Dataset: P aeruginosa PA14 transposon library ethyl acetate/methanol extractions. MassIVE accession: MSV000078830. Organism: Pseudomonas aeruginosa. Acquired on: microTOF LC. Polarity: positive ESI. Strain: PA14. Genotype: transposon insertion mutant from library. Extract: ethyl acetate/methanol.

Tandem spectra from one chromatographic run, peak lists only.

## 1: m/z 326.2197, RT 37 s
(70.0646; 253)
(116.0713; 73)
(146.0347; 99)
(170.0449; 97)
(172.0507; 187)
(180.0489; 73)
(190.0349; 284)
(209.0912; 85)
(213.1267; 999)
(229.1528; 78)

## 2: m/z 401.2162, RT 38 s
(155.0787; 238)
(157.0855; 119)
(159.0811; 100)
(167.0904; 94)
(187.0753; 163)
(188.0722; 150)
(205.0699; 116)
(302.1365; 999)
(303.1393; 166)
(368.1221; 135)

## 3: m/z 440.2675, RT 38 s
(147.0801; 167)
(183.1484; 380)
(203.0975; 139)
(211.1426; 411)
(219.1359; 155)
(227.1005; 201)
(229.1576; 377)
(230.1189; 334)
(244.1305; 999)
(326.2026; 297)

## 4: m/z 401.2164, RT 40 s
(148.0638; 127)
(155.0720; 111)
(169.1357; 170)
(205.0840; 90)
(212.1185; 77)
(244.1207; 117)
(254.1581; 82)
(284.1385; 114)
(302.1348; 999)
(303.1426; 387)

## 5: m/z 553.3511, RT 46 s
(70.0702; 158)
(136.0702; 109)
(147.0736; 197)
(183.1495; 139)
(201.1227; 101)
(205.0743; 106)
(211.1492; 246)
(229.1533; 191)
(244.1310; 999)
(245.1304; 98)

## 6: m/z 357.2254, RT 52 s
(70.0692; 62)
(86.0956; 66)
(115.0883; 116)
(147.0774; 311)
(164.0484; 66)
(198.0075; 81)
(227.1121; 144)
(229.1569; 64)
(244.1290; 999)
(245.1314; 144)

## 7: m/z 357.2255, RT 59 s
(116.0715; 78)
(134.0478; 65)
(147.0764; 124)
(148.0681; 106)
(167.0744; 95)
(183.1525; 97)
(227.1103; 76)
(244.1318; 999)
(245.1339; 171)
(275.0956; 69)

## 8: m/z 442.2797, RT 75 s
(70.0648; 68)
(141.1049; 73)
(147.0826; 96)
(185.0914; 91)
(185.1673; 128)
(213.0905; 83)
(230.1149; 999)
(231.1191; 204)
(233.0748; 78)
(244.1304; 124)

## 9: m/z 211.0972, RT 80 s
(70.0649; 159)
(92.0503; 75)
(162.0379; 98)
(168.0690; 999)
(169.0753; 239)
(181.0774; 137)
(182.0916; 77)
(183.0972; 316)
(184.0891; 82)
(196.0679; 123)

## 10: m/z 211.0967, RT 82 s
(104.9615; 119)
(140.0546; 152)
(154.0728; 134)
(166.1284; 101)
(168.0737; 999)
(169.0794; 110)
(179.0557; 116)
(183.0949; 418)
(196.0627; 409)
(197.0698; 310)

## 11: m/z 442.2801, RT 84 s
(86.0917; 120)
(147.0807; 86)
(185.1708; 126)
(213.0941; 293)
(230.1175; 999)
(231.1181; 237)
(233.0755; 88)
(244.1299; 205)
(245.1333; 109)
(401.3873; 98)

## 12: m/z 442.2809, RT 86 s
(70.0649; 169)
(86.0969; 88)
(147.0831; 121)
(185.1687; 151)
(197.1380; 92)
(213.0866; 250)
(230.1161; 999)
(233.0698; 116)
(244.1316; 453)
(427.1368; 74)

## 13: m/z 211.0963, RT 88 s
(131.0681; 77)
(142.0680; 82)
(168.0701; 999)
(173.8985; 79)
(181.0849; 79)
(182.0802; 163)
(183.0962; 232)
(184.0933; 108)
(196.0648; 504)
(197.0680; 173)

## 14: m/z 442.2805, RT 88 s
(86.0984; 86)
(147.0802; 128)
(185.1673; 104)
(213.0967; 137)
(214.0916; 87)
(230.1132; 999)
(231.1159; 96)
(233.0670; 174)
(244.1319; 244)
(329.1934; 63)

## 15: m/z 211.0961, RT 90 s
(84.9617; 34)
(95.0523; 45)
(97.0137; 37)
(152.9826; 36)
(168.0704; 999)
(169.0737; 162)
(182.0869; 60)
(183.0926; 168)
(196.0661; 247)
(197.0692; 70)

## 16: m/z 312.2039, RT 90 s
(70.0647; 90)
(116.0756; 79)
(144.0350; 66)
(169.1320; 145)
(197.1198; 111)
(213.1240; 999)
(227.1054; 77)
(249.7568; 95)
(284.0525; 82)
(308.2238; 71)

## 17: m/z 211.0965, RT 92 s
(91.0500; 53)
(139.1357; 41)
(167.0708; 49)
(168.0706; 999)
(181.0790; 50)
(182.0792; 103)
(183.0961; 326)
(184.0942; 50)
(196.0685; 507)
(197.0705; 105)

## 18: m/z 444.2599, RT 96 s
(70.0702; 117)
(86.0955; 120)
(130.0560; 117)
(147.0782; 219)
(173.1289; 138)
(185.1662; 83)
(213.0888; 210)
(230.1163; 444)
(244.1305; 999)
(260.0867; 81)

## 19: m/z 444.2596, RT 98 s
(70.0648; 205)
(130.0505; 112)
(147.0819; 303)
(148.0761; 80)
(173.1295; 209)
(215.1540; 63)
(227.1037; 241)
(228.1058; 62)
(230.1154; 303)
(244.1322; 999)

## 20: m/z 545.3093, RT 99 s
(119.0875; 114)
(147.1115; 100)
(186.0960; 103)
(195.0791; 321)
(215.1433; 999)
(230.1196; 447)
(245.1076; 106)
(261.1228; 120)
(316.1945; 254)
(421.1375; 106)

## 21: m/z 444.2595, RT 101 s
(70.0664; 200)
(147.0802; 454)
(169.1366; 188)
(173.1278; 442)
(185.0933; 111)
(197.1289; 193)
(227.1022; 273)
(230.1239; 106)
(244.1332; 999)
(245.1381; 150)

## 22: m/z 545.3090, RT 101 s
(119.0863; 210)
(185.0846; 170)
(195.0840; 180)
(212.1074; 168)
(213.0926; 183)
(215.1413; 839)
(216.1465; 513)
(230.1159; 999)
(316.1860; 423)
(331.1634; 313)

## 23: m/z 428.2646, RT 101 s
(70.0648; 88)
(71.0661; 93)
(130.0521; 100)
(147.0818; 325)
(185.1333; 98)
(227.1115; 121)
(244.1302; 999)
(265.2726; 95)
(267.0926; 84)
(364.0861; 81)

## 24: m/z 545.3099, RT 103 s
(119.0844; 390)
(186.0920; 137)
(199.1102; 139)
(215.1422; 999)
(216.1446; 189)
(230.1166; 897)
(316.1917; 224)
(331.1621; 162)
(332.1510; 148)
(348.2064; 155)

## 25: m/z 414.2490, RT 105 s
(86.0990; 74)
(130.0510; 188)
(143.1223; 77)
(147.0783; 351)
(171.1407; 74)
(213.1275; 245)
(227.1057; 260)
(229.1586; 87)
(244.1324; 999)
(245.1327; 240)

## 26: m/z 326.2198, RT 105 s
(70.0649; 184)
(86.0955; 107)
(146.0291; 152)
(147.1115; 77)
(183.1516; 140)
(190.0309; 124)
(212.1075; 77)
(213.1276; 999)
(214.1260; 128)
(227.0673; 84)

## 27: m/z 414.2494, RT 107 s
(70.0667; 71)
(86.0990; 149)
(130.0489; 184)
(143.1201; 135)
(147.0788; 484)
(171.1470; 62)
(213.1254; 274)
(227.1070; 183)
(244.1325; 999)
(245.1336; 176)

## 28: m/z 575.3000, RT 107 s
(120.0834; 188)
(216.1104; 159)
(217.1367; 521)
(218.1403; 166)
(226.1150; 222)
(234.1101; 176)
(245.1310; 854)
(331.1644; 319)
(428.2156; 999)
(429.2114; 393)

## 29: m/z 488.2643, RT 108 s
(70.0666; 214)
(120.0802; 181)
(147.0762; 250)
(217.1351; 544)
(226.1118; 162)
(229.1547; 795)
(244.1312; 999)
(245.1259; 577)
(261.1269; 260)
(341.1776; 429)

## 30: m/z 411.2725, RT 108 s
(70.0702; 182)
(116.0725; 109)
(147.0818; 202)
(171.1527; 114)
(185.1020; 72)
(199.1388; 105)
(213.1263; 999)
(227.1057; 81)
(244.1310; 649)
(283.1511; 75)

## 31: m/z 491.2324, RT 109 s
(164.0374; 162)
(171.0772; 138)
(182.0476; 674)
(199.0783; 165)
(217.1342; 347)
(229.1584; 999)
(244.1335; 341)
(245.1324; 325)
(263.0730; 191)
(341.1905; 300)

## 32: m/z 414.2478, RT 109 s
(70.0669; 95)
(116.0734; 192)
(147.0796; 162)
(155.0889; 76)
(171.0755; 85)
(171.1528; 228)
(213.1242; 999)
(214.1288; 393)
(215.1257; 62)
(244.1331; 160)

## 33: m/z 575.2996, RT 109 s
(115.0879; 113)
(120.0855; 259)
(217.1333; 999)
(226.1161; 172)
(245.1270; 311)
(314.1271; 153)
(323.1589; 115)
(331.1645; 379)
(428.2156; 452)
(429.2203; 196)

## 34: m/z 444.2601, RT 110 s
(147.0792; 420)
(173.1289; 158)
(191.1253; 64)
(201.1185; 73)
(213.1329; 67)
(227.1039; 210)
(230.1192; 119)
(231.0986; 135)
(244.1306; 999)
(245.1381; 145)

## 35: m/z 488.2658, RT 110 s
(120.0821; 182)
(147.0798; 174)
(164.0368; 174)
(182.0465; 365)
(217.1330; 672)
(229.1574; 680)
(244.1310; 999)
(245.1310; 298)
(246.0404; 194)
(341.1839; 643)

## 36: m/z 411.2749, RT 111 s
(70.0647; 64)
(72.0826; 12)
(116.0730; 126)
(117.0737; 18)
(134.0771; 14)
(145.0465; 14)
(171.1533; 107)
(172.1504; 16)
(213.1265; 999)
(214.1287; 121)

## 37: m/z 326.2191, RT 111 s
(70.0647; 137)
(86.0996; 170)
(110.0766; 95)
(116.0709; 122)
(172.0476; 172)
(179.0297; 68)
(185.1675; 89)
(190.0337; 89)
(213.1269; 999)
(214.1292; 211)

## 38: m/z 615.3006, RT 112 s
(129.1055; 303)
(150.0579; 108)
(209.0891; 138)
(222.1210; 149)
(240.1349; 220)
(247.1117; 999)
(351.1696; 220)
(358.1431; 120)
(368.1634; 108)
(369.1786; 197)

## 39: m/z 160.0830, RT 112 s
(77.0379; 67)
(104.0555; 58)
(116.0472; 72)
(130.0702; 95)
(158.0619; 112)
(160.0793; 999)

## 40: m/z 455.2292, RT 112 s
(110.0766; 123)
(157.0959; 123)
(158.0459; 142)
(195.0823; 113)
(201.1314; 104)
(215.1425; 999)
(216.1461; 148)
(225.1268; 145)
(227.0957; 117)
(409.2088; 120)

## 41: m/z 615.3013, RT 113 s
(129.1053; 106)
(150.0614; 90)
(181.0993; 45)
(222.1259; 50)
(240.1403; 112)
(247.1148; 999)
(248.1165; 83)
(351.1672; 60)
(369.1757; 125)
(376.1492; 45)

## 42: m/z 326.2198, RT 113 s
(70.0660; 174)
(86.0943; 93)
(98.0606; 162)
(116.0730; 319)
(172.0446; 107)
(183.1523; 105)
(190.0304; 111)
(213.1251; 999)
(214.1287; 170)
(229.1493; 150)

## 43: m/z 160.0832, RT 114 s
(77.0380; 302)
(95.0338; 211)
(106.0417; 192)
(115.0538; 229)
(116.0547; 247)
(117.0595; 825)
(118.0760; 999)
(130.0720; 348)
(132.0846; 815)
(158.0701; 183)

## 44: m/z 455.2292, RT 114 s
(70.0648; 123)
(102.0562; 119)
(181.1204; 140)
(195.0789; 91)
(215.1394; 999)
(216.1400; 81)
(227.1056; 93)
(244.1507; 100)
(275.1214; 78)
(292.1413; 89)

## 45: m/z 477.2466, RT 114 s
(102.0562; 113)
(150.0594; 215)
(157.0995; 200)
(168.0669; 150)
(199.8230; 121)
(214.0570; 178)
(229.1545; 999)
(237.1158; 206)
(243.1427; 121)
(378.1342; 296)

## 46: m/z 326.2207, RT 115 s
(70.0671; 156)
(86.0973; 91)
(98.0650; 71)
(116.0735; 253)
(183.1522; 154)
(190.0317; 116)
(208.1067; 69)
(213.1262; 999)
(214.1324; 108)
(229.1511; 77)

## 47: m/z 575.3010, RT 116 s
(106.0502; 141)
(120.0817; 214)
(217.1336; 460)
(226.1192; 204)
(245.1289; 311)
(331.1616; 226)
(332.1649; 148)
(348.1963; 173)
(428.2079; 999)
(429.2133; 148)

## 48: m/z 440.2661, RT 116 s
(167.0860; 382)
(183.1494; 337)
(195.0772; 430)
(196.0630; 236)
(211.1450; 558)
(212.1098; 999)
(213.0992; 517)
(229.1538; 310)
(309.1463; 340)
(327.1698; 528)

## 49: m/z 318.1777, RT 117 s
(84.0810; 272)
(102.0939; 258)
(125.0755; 377)
(153.1105; 211)
(165.0865; 180)
(173.1337; 177)
(203.1246; 207)
(244.1661; 194)
(255.1129; 248)
(300.1718; 999)

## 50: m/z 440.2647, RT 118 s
(167.0843; 403)
(171.0778; 281)
(183.1476; 476)
(196.0651; 443)
(211.1460; 267)
(212.1041; 999)
(213.0998; 443)
(229.1555; 460)
(230.1143; 295)
(327.1753; 427)

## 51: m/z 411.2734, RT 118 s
(70.0648; 54)
(169.1323; 79)
(171.1525; 152)
(172.1548; 54)
(213.1272; 999)
(214.1301; 135)
(215.1273; 63)
(226.1077; 54)
(312.1759; 57)
(341.2611; 55)

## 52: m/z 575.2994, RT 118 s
(120.0854; 299)
(198.1236; 130)
(216.1012; 145)
(217.1338; 383)
(226.1230; 217)
(245.1294; 450)
(294.1865; 128)
(331.1664; 433)
(428.2155; 999)
(429.2173; 149)

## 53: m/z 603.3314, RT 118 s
(136.0754; 69)
(147.0764; 97)
(169.1349; 149)
(170.1368; 71)
(197.1307; 137)
(233.1299; 90)
(244.1330; 999)
(245.1308; 84)
(261.1243; 79)
(360.1924; 74)

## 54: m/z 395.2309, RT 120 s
(110.0750; 634)
(120.0806; 197)
(155.0962; 895)
(217.1191; 691)
(249.1025; 573)
(250.1103; 308)
(266.1300; 999)
(334.1866; 211)
(339.2043; 276)
(345.1799; 269)

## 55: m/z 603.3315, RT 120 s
(136.0772; 100)
(147.0782; 116)
(169.1352; 110)
(197.1321; 102)
(227.1079; 83)
(233.1295; 72)
(244.1326; 999)
(261.1241; 77)
(360.1920; 82)
(407.1931; 95)

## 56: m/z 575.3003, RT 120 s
(217.1354; 608)
(218.1336; 187)
(226.1246; 302)
(230.1132; 273)
(245.1296; 434)
(267.1349; 240)
(323.1717; 197)
(331.1601; 437)
(428.2192; 999)
(429.2222; 286)

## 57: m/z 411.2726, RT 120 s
(110.0703; 85)
(116.0794; 112)
(157.1023; 101)
(171.1501; 108)
(199.1465; 96)
(213.1253; 999)
(214.1248; 126)
(217.0848; 87)
(239.0950; 92)
(277.0815; 92)

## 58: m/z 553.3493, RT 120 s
(147.0782; 82)
(183.1489; 247)
(197.1221; 86)
(211.1482; 279)
(212.1117; 232)
(227.1102; 108)
(229.1538; 96)
(244.1311; 999)
(245.1339; 107)
(326.2151; 113)

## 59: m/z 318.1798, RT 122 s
(102.0966; 188)
(120.0833; 136)
(125.0757; 145)
(147.1184; 130)
(181.1034; 144)
(217.1368; 128)
(227.1196; 448)
(244.1659; 274)
(255.1142; 230)
(300.1740; 999)

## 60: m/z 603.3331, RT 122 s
(136.0784; 62)
(147.0788; 162)
(169.1365; 99)
(197.1321; 214)
(227.1046; 79)
(233.1304; 112)
(244.1330; 999)
(245.1356; 121)
(261.1272; 84)
(407.1939; 107)

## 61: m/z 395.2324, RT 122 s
(110.0739; 682)
(155.0950; 559)
(217.1189; 346)
(220.1176; 126)
(245.1172; 140)
(249.0998; 255)
(266.1260; 999)
(267.1281; 149)
(314.1759; 118)
(328.1313; 119)

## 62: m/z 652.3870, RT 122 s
(181.0993; 109)
(207.1057; 72)
(208.1105; 98)
(217.1201; 229)
(276.1787; 80)
(314.1734; 999)
(315.1757; 81)
(322.1782; 119)
(339.2042; 152)
(634.3598; 73)

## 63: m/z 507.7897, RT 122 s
(110.0727; 252)
(155.0927; 349)
(191.0836; 254)
(217.1187; 999)
(266.1281; 339)
(314.1724; 781)
(346.1563; 291)
(363.1789; 369)
(473.2308; 379)
(474.2093; 617)

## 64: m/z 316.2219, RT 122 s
(84.0832; 161)
(102.0946; 211)
(130.0705; 243)
(147.1149; 195)
(153.1067; 149)
(173.1324; 168)
(227.1199; 313)
(244.1673; 475)
(255.1153; 174)
(300.1751; 999)

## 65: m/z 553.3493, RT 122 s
(147.0763; 77)
(183.1494; 135)
(201.1227; 46)
(211.1470; 269)
(212.1034; 71)
(227.1057; 61)
(229.1627; 144)
(244.1306; 999)
(245.1313; 138)
(493.0798; 43)

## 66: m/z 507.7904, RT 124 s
(155.0927; 251)
(191.0836; 248)
(217.1208; 999)
(237.1191; 329)
(266.1289; 348)
(314.1725; 731)
(345.1649; 256)
(346.1572; 292)
(363.1781; 429)
(474.2143; 348)

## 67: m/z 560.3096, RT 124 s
(86.0964; 41)
(185.0926; 40)
(199.1085; 37)
(203.1045; 304)
(217.1208; 999)
(218.1245; 104)
(231.0998; 588)
(232.1016; 48)
(245.1137; 35)
(330.2031; 67)

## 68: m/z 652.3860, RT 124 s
(208.1124; 121)
(217.1203; 416)
(276.1735; 75)
(294.1769; 75)
(314.1722; 999)
(315.1768; 158)
(322.1756; 134)
(323.1820; 74)
(339.2060; 125)
(634.3553; 158)

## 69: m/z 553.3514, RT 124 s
(147.0753; 141)
(167.0858; 71)
(183.1515; 132)
(211.1481; 298)
(212.1115; 268)
(213.1224; 65)
(229.1516; 63)
(244.1319; 999)
(245.1324; 86)
(327.1727; 72)

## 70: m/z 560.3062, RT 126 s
(169.0957; 210)
(203.1032; 651)
(217.1228; 999)
(218.1168; 210)
(227.1059; 99)
(231.1008; 663)
(245.1173; 486)
(246.1294; 116)
(316.1646; 114)
(344.1831; 119)

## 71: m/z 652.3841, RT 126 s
(195.1125; 69)
(208.1141; 128)
(211.1476; 61)
(217.1213; 297)
(314.1758; 999)
(315.1755; 156)
(322.1750; 109)
(339.2051; 175)
(634.3638; 115)
(635.3512; 90)

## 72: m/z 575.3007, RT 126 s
(120.0812; 380)
(217.1329; 949)
(226.1250; 274)
(231.1002; 205)
(234.1105; 249)
(245.1333; 370)
(314.1348; 199)
(331.1627; 740)
(363.1750; 193)
(428.2169; 999)

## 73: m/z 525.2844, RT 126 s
(130.0524; 33)
(147.0774; 117)
(226.1352; 32)
(227.1034; 150)
(244.1322; 999)
(245.1337; 127)
(254.1511; 50)
(314.1747; 44)
(348.1611; 23)
(523.1777; 28)

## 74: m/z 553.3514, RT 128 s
(130.0522; 27)
(147.0778; 135)
(183.1514; 93)
(184.1512; 25)
(197.1298; 47)
(211.1477; 248)
(227.1067; 71)
(244.1329; 999)
(245.1345; 156)
(310.2165; 39)

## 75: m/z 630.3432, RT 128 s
(129.1044; 94)
(147.0772; 124)
(240.1408; 51)
(244.1330; 999)
(245.1345; 130)
(359.2129; 53)
(369.1874; 52)
(387.2070; 93)
(388.2006; 64)
(391.2025; 150)

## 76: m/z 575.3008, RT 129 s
(120.0828; 209)
(211.1435; 157)
(217.1365; 987)
(226.1255; 181)
(234.1116; 169)
(244.1345; 390)
(245.1297; 348)
(331.1638; 425)
(428.2105; 999)
(429.2127; 201)

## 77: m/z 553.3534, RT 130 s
(147.0791; 172)
(169.1376; 29)
(183.1517; 117)
(197.1321; 23)
(211.1479; 221)
(227.1051; 64)
(244.1344; 999)
(245.1348; 102)
(310.2174; 51)
(343.2006; 32)

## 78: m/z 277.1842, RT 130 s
(70.0672; 522)
(84.0491; 244)
(86.0972; 420)
(147.0793; 419)
(169.1365; 455)
(183.1510; 999)
(197.1310; 233)
(211.1476; 734)
(227.1054; 300)
(244.1355; 219)

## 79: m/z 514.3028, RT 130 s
(155.0844; 405)
(197.1297; 228)
(243.1364; 417)
(256.1310; 208)
(284.1277; 999)
(318.1669; 185)
(383.1937; 151)
(397.2170; 188)
(415.2222; 961)
(416.2249; 169)

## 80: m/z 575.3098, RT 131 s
(120.0841; 215)
(216.0977; 116)
(217.1348; 725)
(218.1337; 137)
(226.1217; 321)
(234.1088; 178)
(245.1327; 606)
(331.1652; 725)
(332.1655; 311)
(428.2173; 999)

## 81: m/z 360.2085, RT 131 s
(70.0667; 207)
(146.1240; 146)
(150.0594; 110)
(176.0749; 105)
(183.1549; 108)
(201.1286; 141)
(229.1575; 999)
(230.1563; 259)
(247.1184; 102)
(255.1052; 95)

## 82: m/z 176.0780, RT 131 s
(116.0527; 63)
(120.0476; 127)
(130.0679; 175)
(131.0737; 35)
(134.0611; 35)
(158.0626; 157)
(159.0703; 999)
(160.0731; 197)
(174.0939; 43)
(176.0757; 301)

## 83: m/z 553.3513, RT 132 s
(147.0783; 189)
(183.1499; 103)
(211.1451; 218)
(212.1065; 43)
(213.1350; 34)
(227.1050; 109)
(229.1603; 102)
(244.1322; 999)
(245.1310; 74)
(310.2118; 61)

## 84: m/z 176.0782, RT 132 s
(77.0312; 46)
(103.0522; 46)
(120.1482; 59)
(130.0667; 254)
(131.0726; 53)
(146.0621; 50)
(158.0613; 109)
(159.0705; 999)
(160.0750; 158)
(174.0947; 210)

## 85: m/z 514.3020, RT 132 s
(155.0850; 197)
(159.0834; 252)
(169.1370; 265)
(187.0782; 450)
(197.1323; 252)
(229.1616; 380)
(243.1390; 252)
(284.1254; 999)
(383.1945; 297)
(415.2192; 752)

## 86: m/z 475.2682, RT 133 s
(136.0766; 307)
(169.1375; 359)
(197.1275; 999)
(233.1304; 981)
(249.0931; 123)
(261.1259; 430)
(262.1265; 133)
(279.1402; 484)
(360.1887; 174)
(376.1952; 146)

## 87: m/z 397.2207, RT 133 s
(70.0650; 101)
(110.0745; 130)
(118.0613; 74)
(143.1159; 62)
(155.0947; 175)
(183.1485; 114)
(217.1250; 65)
(229.1581; 999)
(266.1277; 149)
(295.1061; 64)

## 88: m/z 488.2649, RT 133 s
(86.0971; 199)
(120.0877; 189)
(195.1119; 255)
(211.1482; 225)
(217.1363; 926)
(244.1329; 916)
(245.1236; 890)
(324.1535; 189)
(341.1831; 999)
(342.1854; 218)

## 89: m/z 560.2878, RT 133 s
(141.1043; 139)
(169.0988; 205)
(213.1209; 52)
(229.1516; 63)
(245.1165; 999)
(298.1581; 64)
(316.1632; 172)
(344.0938; 50)
(360.2060; 57)
(392.1798; 84)

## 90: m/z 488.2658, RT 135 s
(70.0649; 331)
(120.0840; 420)
(136.0794; 187)
(183.1523; 240)
(217.1369; 567)
(227.1060; 235)
(244.1317; 999)
(245.1306; 692)
(261.1282; 267)
(341.1838; 656)

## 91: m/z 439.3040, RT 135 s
(96.0807; 72)
(126.0601; 154)
(177.0655; 101)
(183.1534; 999)
(211.1439; 581)
(213.1226; 440)
(217.1211; 145)
(226.1080; 121)
(229.1588; 467)
(326.2088; 270)

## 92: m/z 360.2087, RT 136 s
(70.0681; 141)
(104.0536; 66)
(120.0852; 17)
(153.1043; 27)
(181.0999; 92)
(183.1508; 33)
(201.1069; 62)
(229.1570; 999)
(230.1595; 125)
(312.1987; 27)

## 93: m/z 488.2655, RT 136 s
(70.0649; 201)
(120.0828; 145)
(147.0780; 236)
(183.1513; 188)
(195.1146; 219)
(217.1343; 780)
(244.1341; 999)
(245.1312; 478)
(341.1839; 982)
(342.1846; 173)

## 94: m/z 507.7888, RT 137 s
(116.0750; 211)
(120.0830; 270)
(217.1189; 999)
(263.1387; 208)
(266.1286; 389)
(295.1498; 313)
(300.1498; 241)
(314.1711; 396)
(346.1588; 336)
(363.1811; 495)

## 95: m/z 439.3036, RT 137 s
(70.0670; 194)
(183.1509; 768)
(211.1458; 999)
(213.1242; 321)
(229.1544; 863)
(244.1413; 188)
(306.6672; 136)
(324.2255; 216)
(326.2054; 564)
(327.2091; 170)

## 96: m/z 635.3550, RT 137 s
(217.1185; 330)
(244.1310; 101)
(294.1783; 83)
(296.1608; 74)
(314.1731; 999)
(315.1776; 202)
(341.1843; 121)
(360.1887; 69)
(391.2348; 84)
(419.2330; 92)

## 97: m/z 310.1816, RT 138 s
(70.0677; 107)
(98.0588; 100)
(120.0831; 360)
(130.0875; 156)
(147.1129; 315)
(217.1364; 348)
(226.1563; 142)
(244.1678; 999)
(245.1695; 96)
(300.1719; 154)

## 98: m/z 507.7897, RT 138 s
(208.1089; 231)
(217.1216; 999)
(245.1235; 267)
(266.1297; 384)
(314.1739; 556)
(315.1763; 229)
(345.1694; 253)
(346.1541; 272)
(363.1826; 379)
(474.2086; 389)

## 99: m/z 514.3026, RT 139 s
(72.0820; 22)
(142.0549; 16)
(159.0783; 76)
(183.1498; 25)
(187.0739; 101)
(197.1266; 18)
(229.1579; 999)
(230.1585; 104)
(241.1123; 35)
(284.1263; 49)

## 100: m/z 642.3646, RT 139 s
(115.0899; 158)
(118.0878; 160)
(198.1288; 178)
(226.1213; 706)
(229.1204; 134)
(355.1646; 554)
(357.1723; 170)
(455.2164; 244)
(472.2398; 999)
(473.2484; 284)

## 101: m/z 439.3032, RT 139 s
(183.1507; 557)
(211.1467; 999)
(212.1503; 129)
(213.1238; 250)
(226.1622; 79)
(229.1569; 770)
(230.1525; 79)
(241.1238; 152)
(326.2113; 351)
(327.2156; 174)

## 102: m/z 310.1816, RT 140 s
(70.0668; 113)
(104.0551; 184)
(120.0837; 323)
(130.0865; 150)
(147.1139; 455)
(217.1351; 549)
(218.1381; 104)
(226.1559; 173)
(244.1681; 999)
(245.1667; 184)

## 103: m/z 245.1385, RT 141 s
(70.0701; 148)
(98.0588; 144)
(103.0556; 179)
(112.0286; 152)
(120.0835; 563)
(121.0836; 152)
(153.0733; 171)
(154.0771; 999)
(155.0773; 144)
(172.1169; 358)

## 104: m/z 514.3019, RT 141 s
(84.0788; 90)
(116.0749; 155)
(184.1113; 88)
(187.0673; 141)
(229.1548; 999)
(230.1515; 88)
(241.1157; 122)
(243.1528; 92)
(245.1344; 97)
(302.1681; 88)

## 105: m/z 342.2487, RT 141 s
(70.0615; 80)
(86.1014; 82)
(87.0979; 73)
(166.1037; 71)
(167.1569; 73)
(183.1474; 124)
(197.1355; 106)
(229.1542; 999)
(276.1693; 84)
(294.1867; 84)

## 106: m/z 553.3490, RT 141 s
(183.1487; 213)
(195.0761; 240)
(211.1456; 415)
(212.1057; 415)
(229.1577; 999)
(239.1415; 211)
(309.1457; 564)
(325.1978; 287)
(326.1931; 197)
(440.2598; 258)

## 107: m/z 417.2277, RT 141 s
(120.0844; 156)
(127.0882; 760)
(145.0521; 171)
(155.0835; 999)
(156.0857; 142)
(202.1097; 354)
(217.1321; 169)
(228.1339; 138)
(229.1565; 135)
(302.1519; 153)

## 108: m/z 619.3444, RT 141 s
(120.0852; 99)
(147.1115; 164)
(201.1126; 185)
(217.1363; 136)
(229.1160; 103)
(244.1665; 999)
(328.1657; 102)
(376.1671; 143)
(377.1719; 106)
(391.2320; 166)

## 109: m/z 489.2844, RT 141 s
(136.0766; 272)
(183.1546; 460)
(211.1463; 877)
(233.1308; 999)
(234.1331; 207)
(245.1306; 343)
(261.1256; 819)
(263.1407; 300)
(279.1348; 422)
(374.2127; 180)

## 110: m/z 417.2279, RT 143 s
(70.0672; 172)
(116.0740; 134)
(120.0787; 91)
(127.0897; 663)
(155.0827; 999)
(156.0881; 69)
(217.1350; 115)
(245.1230; 108)
(263.1409; 64)
(302.1506; 97)

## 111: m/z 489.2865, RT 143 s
(116.0708; 131)
(136.0760; 512)
(183.1512; 479)
(211.1468; 999)
(233.1319; 989)
(261.1239; 730)
(263.1442; 146)
(279.1388; 291)
(374.2136; 258)
(376.1832; 264)

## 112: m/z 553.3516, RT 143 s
(167.0807; 149)
(184.1100; 123)
(211.1460; 153)
(212.1070; 411)
(229.1580; 999)
(230.1562; 83)
(309.1510; 139)
(325.1894; 171)
(343.1985; 86)
(440.2552; 141)

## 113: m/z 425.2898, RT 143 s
(98.0649; 94)
(116.0747; 155)
(169.1343; 497)
(183.1514; 276)
(197.1307; 621)
(211.1453; 999)
(212.1507; 107)
(215.1451; 144)
(310.2150; 125)
(312.1954; 114)

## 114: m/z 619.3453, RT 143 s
(147.1165; 163)
(226.1587; 177)
(229.1043; 314)
(244.1667; 999)
(245.1770; 212)
(342.1798; 149)
(376.1700; 270)
(377.1741; 163)
(391.2442; 175)
(488.2859; 256)

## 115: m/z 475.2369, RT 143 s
(70.0608; 129)
(116.0747; 76)
(154.0488; 119)
(171.0804; 280)
(183.1470; 133)
(185.0931; 110)
(219.0820; 156)
(229.1578; 999)
(230.1568; 239)
(378.1825; 90)

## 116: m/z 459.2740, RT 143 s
(167.1154; 129)
(169.1359; 418)
(195.1143; 199)
(197.1289; 468)
(216.1366; 143)
(229.1533; 491)
(263.1447; 863)
(264.1495; 202)
(298.1462; 126)
(360.1911; 999)

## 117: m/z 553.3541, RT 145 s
(167.0827; 75)
(183.1514; 87)
(211.1465; 140)
(212.1047; 296)
(229.1574; 999)
(230.1598; 110)
(309.1493; 136)
(325.1880; 177)
(326.1783; 80)
(440.2486; 168)

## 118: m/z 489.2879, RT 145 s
(70.0661; 154)
(136.0772; 348)
(183.1506; 380)
(211.1457; 478)
(233.1289; 999)
(245.1305; 107)
(261.1262; 702)
(263.1391; 126)
(279.1366; 241)
(376.1872; 201)
